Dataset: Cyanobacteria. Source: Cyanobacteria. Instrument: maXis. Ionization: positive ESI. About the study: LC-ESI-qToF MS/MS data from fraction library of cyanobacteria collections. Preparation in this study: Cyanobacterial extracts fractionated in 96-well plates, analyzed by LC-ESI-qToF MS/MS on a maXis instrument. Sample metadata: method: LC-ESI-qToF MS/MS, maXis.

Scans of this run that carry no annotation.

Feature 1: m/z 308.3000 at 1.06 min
(114.057 70),(134.957 72),(179.042 64),(180.994 58),(190.108 58),(198.033 61),(213.026 63),(219.171 67),(228.196 78),(229.250 55),(230.956 93),(231.960 66),(232.985 67),(246.937 61),(248.974 64),(256.158 63),(268.963 72),(275.278 62),(289.247 62),(290.139 100),(292.117 54),(306.159 99)

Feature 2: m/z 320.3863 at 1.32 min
(84.956 6),(147.948 7),(162.972 100),(163.004 10),(163.966 6),(166.899 7),(166.961 6),(180.981 30),(185.031 7),(198.994 6),(229.038 6),(233.979 8),(239.093 7),(240.020 6),(240.984 59),(241.133 6),(241.986 10),(242.989 8),(244.985 6),(267.077 8),(306.125 6),(318.131 11)

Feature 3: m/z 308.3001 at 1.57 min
(136.949 40),(162.074 42),(183.023 46),(187.827 44),(194.934 52),(204.010 60),(219.996 69),(230.913 100),(230.957 39),(232.953 47),(233.079 52),(235.162 52),(238.997 60),(262.953 45),(268.115 53),(269.002 52),(270.096 49),(276.124 44),(283.040 43),(290.131 74),(306.139 40)

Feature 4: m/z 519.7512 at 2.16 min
(53.983 8),(202.988 6),(233.079 8),(234.110 32),(235.108 6),(236.112 7),(237.076 7),(292.930 12),(308.144 100),(309.152 19),(319.223 7),(319.824 7),(405.211 8),(410.426 7),(412.921 9),(425.390 9),(441.292 5),(443.010 7),(491.964 6)

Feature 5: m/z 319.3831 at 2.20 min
(134.950 4),(136.971 4),(160.137 4),(162.971 100),(163.976 4),(164.971 12),(179.962 4),(180.980 30),(198.996 6),(207.097 4),(221.934 4),(225.120 4),(240.985 64),(241.991 6),(242.983 17),(243.951 4),(249.005 4),(257.935 4),(259.003 5),(290.942 4),(303.135 4),(317.207 4)

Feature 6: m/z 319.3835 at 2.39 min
(131.964 5),(137.001 5),(139.140 5),(162.893 6),(162.972 100),(163.981 7),(164.968 8),(180.922 5),(180.982 26),(200.885 5),(203.181 6),(208.095 5),(215.108 6),(237.070 5),(239.082 6),(239.955 5),(240.081 6),(240.987 52),(241.990 17),(242.982 8),(244.946 6),(282.011 8)

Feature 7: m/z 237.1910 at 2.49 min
(121.028 67),(131.082 62),(133.105 65),(151.042 71),(151.145 75),(158.951 65),(158.978 63),(162.969 100),(171.077 71),(174.054 72),(175.938 75),(176.965 71),(180.940 60),(187.072 75),(189.041 66),(195.003 75),(197.977 72),(207.951 66),(209.100 57),(218.971 67),(235.093 85),(235.137 58)

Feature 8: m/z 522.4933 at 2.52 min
(191.100 7),(234.106 7),(235.086 8),(236.158 6),(237.071 14),(238.060 8),(238.104 10),(240.079 6),(240.131 7),(241.106 7),(254.149 7),(255.871 6),(283.945 7),(308.145 100),(309.147 11),(323.232 6),(349.189 9),(397.974 8),(398.951 7),(420.476 6),(442.307 7),(445.985 7)

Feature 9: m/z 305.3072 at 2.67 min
(127.037 52),(139.030 47),(148.992 48),(152.100 45),(156.010 57),(174.049 51),(191.100 48),(207.088 55),(225.054 56),(227.088 57),(228.034 50),(229.102 48),(234.079 57),(236.097 48),(237.076 65),(262.119 62),(263.864 49),(271.062 52),(271.197 45),(275.225 64),(283.114 66),(290.131 100)

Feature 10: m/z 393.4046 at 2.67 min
(111.044 45),(129.070 86),(132.083 45),(134.110 48),(135.040 45),(161.095 46),(174.101 50),(180.070 48),(184.026 47),(186.999 47),(196.055 47),(197.124 57),(199.067 55),(215.105 51),(257.973 51),(263.929 49),(276.160 46),(294.141 45),(316.266 49),(353.774 47),(376.079 46),(391.165 100)

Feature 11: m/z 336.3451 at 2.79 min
(97.029 36),(135.081 61),(137.059 37),(139.077 50),(152.103 37),(163.113 55),(172.041 39),(181.048 51),(183.088 37),(196.066 47),(201.088 61),(215.147 37),(224.070 40),(224.097 36),(226.070 38),(230.116 42),(235.062 38),(242.142 37),(256.123 38),(310.198 38),(334.159 100),(334.199 45)

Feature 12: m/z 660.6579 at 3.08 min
(116.070 7),(135.080 7),(184.095 12),(187.113 7),(224.044 15),(229.099 7),(244.129 16),(264.160 7),(276.155 9),(280.108 19),(282.104 9),(312.135 7),(335.158 12),(349.193 7),(352.171 100),(353.174 16),(400.239 7),(596.276 9),(628.297 84),(629.302 39),(630.298 42),(631.292 12)

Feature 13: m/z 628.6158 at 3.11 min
(109.101 12),(135.083 10),(145.060 10),(164.030 7),(235.107 9),(264.159 16),(293.116 8),(296.167 7),(299.136 9),(302.118 9),(319.148 8),(322.157 15),(327.154 8),(352.170 100),(353.175 17),(354.185 20),(364.149 7),(397.221 7),(398.217 8),(412.250 9),(430.223 13),(613.307 9)

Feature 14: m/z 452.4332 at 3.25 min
(92.059 43),(119.081 58),(121.065 44),(153.019 43),(168.102 82),(173.054 43),(176.096 47),(182.115 43),(185.136 69),(217.120 69),(327.675 43),(345.155 44),(361.203 57),(374.180 61),(374.221 56),(375.118 43),(388.209 48),(407.212 43),(438.240 49),(449.174 43),(449.275 54),(450.187 100)

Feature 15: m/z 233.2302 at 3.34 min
(98.975 72),(118.069 59),(119.081 64),(121.065 66),(125.040 69),(135.079 100),(139.004 59),(142.082 66),(147.119 84),(152.000 72),(162.972 76),(163.107 65),(174.078 72),(176.026 86),(177.062 66),(191.140 62),(196.089 80),(201.129 66),(205.123 62),(207.114 69),(215.140 62),(225.073 72)

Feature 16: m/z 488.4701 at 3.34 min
(135.082 28),(145.098 27),(155.096 23),(169.124 23),(195.084 23),(224.095 24),(249.213 21),(292.114 100),(294.093 23),(304.147 22),(305.126 31),(308.148 28),(320.109 31),(321.159 25),(322.126 25),(374.229 25),(412.209 67),(414.231 24),(414.273 30),(438.220 23),(485.232 63),(486.214 33)

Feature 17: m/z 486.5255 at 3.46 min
(107.082 27),(149.094 27),(166.087 33),(196.100 27),(231.160 27),(292.126 28),(304.168 42),(309.133 35),(322.125 37),(330.158 27),(344.179 51),(345.179 35),(370.730 30),(412.213 47),(412.244 38),(421.253 29),(430.296 27),(447.227 27),(448.252 34),(468.270 56),(469.279 30),(484.227 100)

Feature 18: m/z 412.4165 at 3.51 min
(103.054 56),(107.087 43),(133.101 40),(155.089 48),(161.081 50),(179.067 55),(241.140 100),(246.108 68),(255.130 48),(255.165 39),(265.152 50),(279.156 39),(289.196 51),(315.154 48),(329.167 43),(336.174 75),(338.158 46),(376.197 46),(393.227 43),(396.213 57),(396.244 51),(410.228 63)

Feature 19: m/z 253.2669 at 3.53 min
(73.106 9),(95.084 9),(98.003 10),(107.082 9),(114.031 9),(123.078 28),(137.045 18),(140.105 100),(153.087 9),(155.084 15),(159.121 9),(169.121 14),(176.065 9),(182.115 16),(185.096 12),(195.106 9),(200.085 11),(205.055 12),(210.111 43),(213.084 9),(219.209 9),(236.057 9)

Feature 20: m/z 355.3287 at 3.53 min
(119.083 28),(143.082 32),(147.078 27),(151.110 20),(157.040 18),(159.099 27),(173.097 30),(203.102 20),(235.170 19),(243.066 20),(243.179 23),(267.093 20),(269.151 30),(278.134 100),(279.133 47),(283.164 23),(289.180 26),(319.166 19),(337.238 29),(339.706 19),(353.172 39),(353.225 46)

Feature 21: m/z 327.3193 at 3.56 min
(99.014 56),(130.046 92),(135.116 65),(149.026 62),(154.118 90),(155.086 75),(157.102 57),(159.124 73),(163.117 62),(183.088 72),(213.047 62),(221.105 100),(229.096 61),(246.929 57),(249.112 76),(251.817 64),(253.140 93),(273.182 76),(291.191 93),(293.170 58),(298.222 66),(325.220 65)

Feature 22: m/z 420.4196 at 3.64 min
(115.055 11),(128.080 11),(181.103 20),(184.099 11),(185.132 13),(197.104 12),(237.162 11),(240.140 12),(243.158 11),(265.110 11),(276.125 11),(341.129 12),(343.228 16),(373.235 17),(382.233 57),(383.233 23),(384.155 11),(400.180 13),(404.233 16),(405.217 13),(418.211 100),(418.300 11)

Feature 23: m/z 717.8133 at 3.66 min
(109.099 28),(169.119 51),(187.133 25),(234.114 25),(280.153 39),(312.170 33),(326.195 51),(331.183 37),(343.154 25),(344.206 71),(345.209 32),(346.206 27),(347.186 32),(352.174 36),(368.157 28),(369.151 25),(412.242 54),(414.259 37),(454.272 32),(472.291 100),(473.290 33),(715.372 25)

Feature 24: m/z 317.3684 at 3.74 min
(128.064 11),(134.956 11),(135.111 16),(151.110 12),(157.152 13),(160.046 12),(162.972 70),(169.104 11),(173.095 11),(180.981 18),(198.991 10),(205.123 13),(231.136 10),(238.168 10),(239.123 100),(240.124 17),(240.985 63),(280.263 12),(281.247 17),(298.157 11),(299.254 11),(305.155 10)

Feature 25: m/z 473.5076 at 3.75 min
(50.993 47),(115.054 51),(136.117 88),(171.086 50),(214.824 49),(225.075 48),(233.128 50),(247.050 53),(267.210 49),(279.151 47),(281.079 51),(299.182 91),(304.116 73),(326.096 52),(370.164 52),(399.213 62),(411.217 53),(431.209 56),(444.263 63),(470.286 85),(471.223 100),(471.289 50)

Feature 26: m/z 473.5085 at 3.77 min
(109.057 28),(109.105 29),(139.098 33),(140.109 39),(164.103 38),(183.110 31),(187.094 29),(221.176 29),(230.130 29),(234.107 61),(241.138 47),(299.182 100),(300.181 68),(349.207 31),(377.156 28),(397.244 37),(436.204 59),(447.271 35),(458.291 33),(470.283 59),(471.213 35),(471.286 52)

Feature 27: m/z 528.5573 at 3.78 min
(105.074 51),(141.040 43),(156.102 56),(171.111 60),(175.108 45),(177.131 50),(178.075 43),(235.067 43),(239.148 43),(273.153 43),(285.160 52),(292.147 48),(302.180 43),(323.082 45),(371.188 46),(475.250 49),(494.337 47),(496.260 100),(513.290 45),(525.257 45),(526.161 43),(526.234 89)

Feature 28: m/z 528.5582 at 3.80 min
(97.062 26),(147.116 29),(168.097 27),(177.088 44),(203.093 30),(222.136 32),(229.063 29),(232.139 47),(241.109 27),(261.131 27),(297.103 28),(312.188 32),(318.144 27),(319.150 29),(331.251 30),(386.694 27),(428.194 27),(434.255 29),(483.759 31),(496.270 100),(497.261 32),(523.292 28)

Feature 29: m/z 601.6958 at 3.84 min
(119.085 53),(145.091 55),(151.118 55),(185.152 100),(191.064 55),(210.146 55),(268.159 56),(276.094 53),(288.135 55),(297.179 60),(331.202 55),(389.156 54),(392.212 63),(422.674 65),(488.256 53),(491.717 53),(492.728 55),(530.247 57),(562.734 60),(568.427 69),(581.331 90),(583.361 64)

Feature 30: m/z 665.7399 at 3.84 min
(151.110 40),(155.074 46),(155.107 53),(165.026 42),(184.121 43),(191.103 53),(205.117 42),(240.164 41),(295.107 52),(320.743 42),(325.232 72),(327.161 47),(329.171 50),(348.279 39),(382.232 100),(387.188 50),(387.247 43),(396.215 44),(464.172 45),(633.276 42),(662.309 50),(663.393 50)

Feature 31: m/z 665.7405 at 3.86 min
(156.092 25),(157.093 15),(160.078 17),(177.067 16),(211.111 15),(231.112 18),(235.102 15),(261.047 15),(272.115 22),(301.185 18),(309.127 19),(310.139 17),(341.153 16),(343.188 22),(377.674 15),(382.234 100),(383.239 24),(418.196 22),(507.278 18),(543.284 16),(554.340 16),(663.345 31)

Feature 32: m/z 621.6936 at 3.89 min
(49.979 25),(53.046 33),(107.053 29),(121.065 28),(143.087 38),(150.043 29),(203.082 29),(264.168 27),(267.153 77),(283.120 32),(294.200 63),(295.199 29),(332.226 33),(343.145 34),(343.192 41),(375.210 100),(376.213 41),(377.225 30),(382.230 67),(417.190 25),(457.224 25),(619.354 92)

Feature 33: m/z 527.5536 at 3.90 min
(170.123 20),(181.053 15),(185.152 45),(209.046 66),(221.075 15),(227.056 100),(228.057 26),(239.151 16),(245.066 59),(249.106 15),(263.077 27),(267.158 22),(283.119 66),(284.121 19),(286.137 20),(301.129 74),(319.138 33),(356.120 20),(462.040 17),(496.254 16),(509.269 15),(525.283 21)

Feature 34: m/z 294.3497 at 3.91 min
(56.024 42),(111.115 40),(131.085 50),(133.093 45),(160.133 100),(191.104 39),(192.075 41),(199.081 43),(224.103 45),(227.063 50),(227.146 55),(243.100 45),(245.068 41),(246.078 40),(251.161 46),(276.220 39),(278.091 70),(278.184 39),(279.229 40),(283.128 53),(289.281 39),(292.214 43)

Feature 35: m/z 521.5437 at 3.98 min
(123.116 32),(164.000 39),(175.070 39),(179.101 26),(180.101 28),(201.085 28),(209.046 27),(251.153 40),(308.162 29),(319.166 38),(329.251 28),(331.161 31),(344.180 30),(365.356 27),(367.150 32),(393.198 100),(394.207 62),(475.237 26),(482.233 28),(489.315 29),(510.742 28),(519.347 30)

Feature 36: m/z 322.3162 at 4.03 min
(107.053 73),(113.058 61),(118.069 56),(119.083 100),(135.114 69),(147.114 57),(157.063 59),(159.114 76),(162.973 81),(169.088 70),(177.091 56),(183.112 56),(187.073 54),(189.043 54),(190.097 60),(211.155 70),(224.100 57),(228.091 60),(229.744 59),(243.165 59),(264.171 60),(279.191 58)

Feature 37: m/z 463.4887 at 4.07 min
(109.063 20),(117.071 21),(186.051 24),(207.071 21),(213.125 23),(220.103 20),(251.091 31),(257.085 20),(278.088 27),(302.152 22),(339.680 23),(349.196 20),(355.111 20),(381.104 21),(385.275 20),(407.184 28),(411.697 20),(419.167 20),(424.285 21),(428.232 36),(429.244 20),(461.251 100)

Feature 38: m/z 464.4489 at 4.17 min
(113.058 13),(135.077 15),(179.090 32),(209.158 15),(240.088 14),(341.160 17),(387.242 18),(388.128 14),(388.219 16),(396.212 42),(397.216 15),(410.228 31),(428.240 100),(429.195 16),(429.241 23),(446.205 17),(448.193 16),(454.271 16),(459.246 13),(461.251 16),(461.300 14),(462.246 24)

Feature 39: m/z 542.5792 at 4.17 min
(166.997 63),(190.166 56),(213.159 82),(224.133 70),(251.160 58),(255.032 57),(281.102 65),(301.141 65),(312.188 56),(336.176 100),(345.029 57),(397.692 61),(403.111 55),(416.215 55),(419.693 55),(426.269 60),(431.196 55),(446.287 57),(472.270 84),(487.381 63),(492.180 60),(507.294 64)

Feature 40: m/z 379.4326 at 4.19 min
(51.929 26),(92.099 23),(107.051 21),(131.088 25),(144.089 25),(148.073 24),(171.124 24),(179.064 21),(187.119 22),(188.064 21),(203.105 23),(209.118 22),(225.138 23),(267.152 31),(297.151 24),(332.135 23),(345.199 52),(347.213 23),(355.174 22),(376.210 22),(377.141 32),(377.224 100)

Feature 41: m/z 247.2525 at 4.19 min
(51.959 10),(98.999 14),(125.095 27),(138.107 11),(143.105 17),(153.088 25),(168.989 14),(169.100 10),(171.100 100),(172.103 10),(173.102 14),(180.061 11),(187.144 12),(188.097 12),(189.112 34),(196.064 12),(199.070 16),(208.115 11),(213.110 11),(227.090 12),(235.092 12),(245.188 13)

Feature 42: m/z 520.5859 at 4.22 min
(48.938 21),(109.103 21),(135.086 39),(137.057 35),(204.138 20),(237.097 21),(264.155 27),(266.161 21),(267.151 21),(275.173 22),(282.169 20),(319.138 20),(373.216 21),(394.248 23),(414.260 29),(430.294 24),(432.277 26),(456.275 30),(457.262 23),(474.281 100),(475.286 42),(518.231 33)

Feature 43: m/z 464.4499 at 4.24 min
(159.076 13),(165.071 19),(228.166 11),(285.106 12),(348.017 17),(350.002 12),(380.217 21),(387.206 17),(387.253 59),(388.244 20),(396.213 17),(398.227 19),(399.223 12),(410.228 60),(428.238 100),(429.242 55),(430.243 14),(432.205 21),(434.183 13),(448.197 11),(461.283 13),(462.230 24)

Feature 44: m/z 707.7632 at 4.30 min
(109.099 49),(123.112 48),(133.066 49),(146.109 52),(172.132 57),(234.112 55),(308.207 54),(316.110 56),(336.178 73),(349.178 100),(360.217 66),(367.180 54),(372.215 60),(382.236 76),(408.152 56),(415.241 55),(420.211 49),(525.671 51),(529.808 56),(579.320 78),(619.350 64),(692.382 53)

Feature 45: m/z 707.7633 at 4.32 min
(221.152 40),(250.133 41),(355.187 60),(356.188 43),(357.187 46),(361.176 60),(361.187 45),(361.198 65),(366.235 45),(367.136 44),(373.129 47),(374.235 62),(375.134 54),(375.276 48),(378.293 43),(382.235 46),(468.163 46),(488.299 43),(491.270 59),(498.824 49),(521.295 40),(579.319 100)

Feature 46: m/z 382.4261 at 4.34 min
(55.948 40),(113.094 36),(147.088 36),(165.131 37),(172.124 35),(191.998 35),(205.089 39),(229.132 40),(265.048 35),(273.176 47),(277.218 100),(282.134 36),(284.136 39),(313.184 47),(325.066 39),(343.183 35),(344.167 41),(364.279 36),(372.668 36),(380.143 61),(380.171 45),(380.215 63)

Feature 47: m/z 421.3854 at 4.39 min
(98.981 59),(105.000 59),(107.086 60),(119.090 66),(132.078 61),(161.136 64),(202.051 71),(259.093 61),(290.161 60),(296.085 60),(319.120 63),(321.139 100),(321.189 60),(345.206 83),(355.167 59),(357.654 59),(379.676 63),(382.177 59),(385.222 63),(390.704 62),(419.196 62),(419.238 87)

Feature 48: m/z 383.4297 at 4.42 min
(125.020 37),(130.076 39),(132.083 37),(148.076 39),(173.131 51),(190.098 38),(191.147 40),(196.077 44),(199.146 59),(203.080 38),(220.109 38),(223.059 47),(229.180 44),(231.149 37),(241.188 40),(277.214 52),(289.135 40),(297.155 47),(345.204 70),(365.250 40),(367.182 53),(381.267 100)

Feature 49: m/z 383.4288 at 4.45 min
(91.057 33),(113.062 40),(145.101 41),(154.121 36),(161.136 34),(165.023 34),(167.033 40),(185.121 38),(205.103 38),(255.165 34),(271.176 34),(277.216 66),(287.198 48),(303.153 100),(313.194 47),(318.946 34),(341.147 40),(349.164 59),(351.165 36),(355.130 44),(369.188 39),(381.254 36)

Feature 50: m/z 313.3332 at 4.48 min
(105.067 56),(131.083 60),(135.116 94),(158.014 60),(165.085 63),(177.125 59),(200.118 60),(201.995 71),(207.128 61),(212.150 62),(229.123 58),(249.197 89),(251.142 58),(253.123 61),(259.064 60),(261.118 68),(263.173 59),(291.135 69),(297.178 100),(298.220 67),(300.160 61),(311.169 59)

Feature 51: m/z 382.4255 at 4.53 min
(125.029 67),(129.071 60),(148.073 57),(149.094 85),(159.086 77),(234.132 60),(237.159 63),(240.039 57),(257.188 58),(268.151 65),(287.122 64),(294.144 68),(305.134 69),(306.993 61),(313.180 63),(341.197 58),(343.155 75),(345.244 62),(348.167 100),(357.898 64),(379.242 85),(380.201 63)

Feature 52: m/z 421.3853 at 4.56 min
(147.114 33),(167.147 29),(172.135 29),(217.155 28),(241.864 28),(249.096 34),(264.991 28),(276.170 29),(286.126 30),(296.154 29),(303.106 34),(318.207 29),(341.131 27),(343.188 100),(343.398 29),(344.195 27),(345.199 54),(346.201 29),(378.239 41),(385.193 38),(419.227 46),(419.272 32)

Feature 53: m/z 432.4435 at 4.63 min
(105.069 12),(107.053 7),(140.054 7),(165.077 8),(171.020 7),(183.112 9),(187.112 7),(207.023 7),(283.084 7),(283.154 8),(287.028 16),(299.162 13),(355.231 7),(358.045 8),(371.217 8),(372.161 7),(374.029 16),(386.217 7),(396.252 100),(397.196 8),(397.253 30),(430.185 7)

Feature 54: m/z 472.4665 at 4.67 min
(71.089 12),(122.074 10),(132.062 10),(166.155 11),(168.033 78),(181.100 10),(196.064 10),(220.131 10),(257.110 10),(297.124 11),(320.006 20),(321.121 10),(332.745 12),(348.007 100),(361.181 10),(396.211 25),(396.249 14),(423.219 13),(436.672 10),(437.199 10),(453.301 10),(470.295 11)

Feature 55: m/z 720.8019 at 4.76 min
(129.072 25),(137.099 23),(139.058 23),(145.077 26),(210.151 52),(212.130 25),(232.128 43),(253.170 23),(293.165 23),(307.132 24),(320.248 23),(391.003 25),(396.210 30),(398.230 100),(399.227 28),(452.712 26),(472.171 25),(481.299 27),(528.741 25),(600.255 24),(647.397 50),(680.896 28)

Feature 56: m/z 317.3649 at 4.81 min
(135.081 47),(147.075 55),(148.117 51),(162.973 100),(169.097 47),(171.113 46),(183.061 48),(186.920 55),(187.111 80),(212.083 56),(223.142 48),(233.087 52),(240.987 76),(256.180 46),(263.147 47),(263.247 49),(269.163 47),(270.175 50),(287.271 53),(299.202 96),(315.142 57),(315.189 98)

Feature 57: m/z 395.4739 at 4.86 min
(114.055 100),(145.098 53),(165.080 45),(167.100 36),(179.821 37),(191.893 36),(212.167 40),(220.079 40),(238.122 38),(254.173 74),(265.181 40),(293.174 58),(309.099 36),(311.192 37),(318.176 39),(320.255 45),(338.149 37),(348.171 46),(350.175 47),(359.217 40),(364.077 68),(393.250 66)

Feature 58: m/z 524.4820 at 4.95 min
(143.087 60),(145.105 70),(179.058 59),(199.120 100),(236.103 64),(242.025 68),(264.120 60),(270.169 59),(274.064 69),(277.213 63),(286.128 62),(323.650 67),(327.171 63),(356.176 64),(378.262 60),(415.943 60),(438.739 73),(498.722 64),(503.309 67),(518.741 73),(522.276 64),(522.387 70)

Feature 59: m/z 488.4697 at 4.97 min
(107.084 58),(115.079 81),(125.058 59),(125.080 62),(126.090 84),(131.083 61),(159.119 63),(192.111 64),(193.110 57),(203.988 79),(217.102 68),(221.123 74),(223.076 63),(236.198 100),(273.107 63),(314.192 69),(316.181 57),(333.191 81),(412.804 68),(448.084 64),(456.220 65),(467.246 68)

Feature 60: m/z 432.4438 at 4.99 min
(115.053 5),(145.067 5),(151.075 4),(189.106 4),(226.951 5),(239.142 5),(248.123 6),(252.212 4),(318.128 5),(318.201 6),(353.149 4),(366.226 5),(396.249 100),(397.253 30),(401.196 4),(403.271 4),(412.905 4),(413.140 5),(414.091 5),(415.181 5),(429.222 5),(430.217 7)

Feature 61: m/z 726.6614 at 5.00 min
(318.237 100),(319.248 41),(339.151 27),(396.253 50),(397.252 29),(413.132 31),(428.140 44),(432.226 55),(433.231 52),(434.290 78),(478.213 31),(642.240 34),(655.244 31),(664.267 34),(670.230 29),(671.216 35),(682.264 27),(708.284 70),(709.290 31),(710.269 31),(712.893 27),(724.371 34)

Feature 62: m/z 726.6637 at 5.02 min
(250.104 38),(307.143 32),(318.238 100),(319.239 38),(321.140 30),(396.251 43),(428.137 34),(430.139 32),(432.235 35),(434.220 36),(434.281 30),(480.194 52),(585.246 33),(611.241 30),(629.240 42),(630.253 45),(664.247 32),(690.316 32),(708.288 79),(709.296 53),(711.295 36),(724.414 42)

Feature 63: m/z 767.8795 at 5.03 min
(149.056 38),(186.148 43),(294.168 48),(297.124 40),(306.151 37),(355.191 64),(377.202 92),(378.207 67),(392.240 77),(393.251 65),(398.229 91),(399.235 50),(409.232 69),(432.224 43),(441.220 38),(495.138 41),(538.287 100),(539.284 45),(565.215 38),(611.323 38),(751.193 40),(764.520 42)
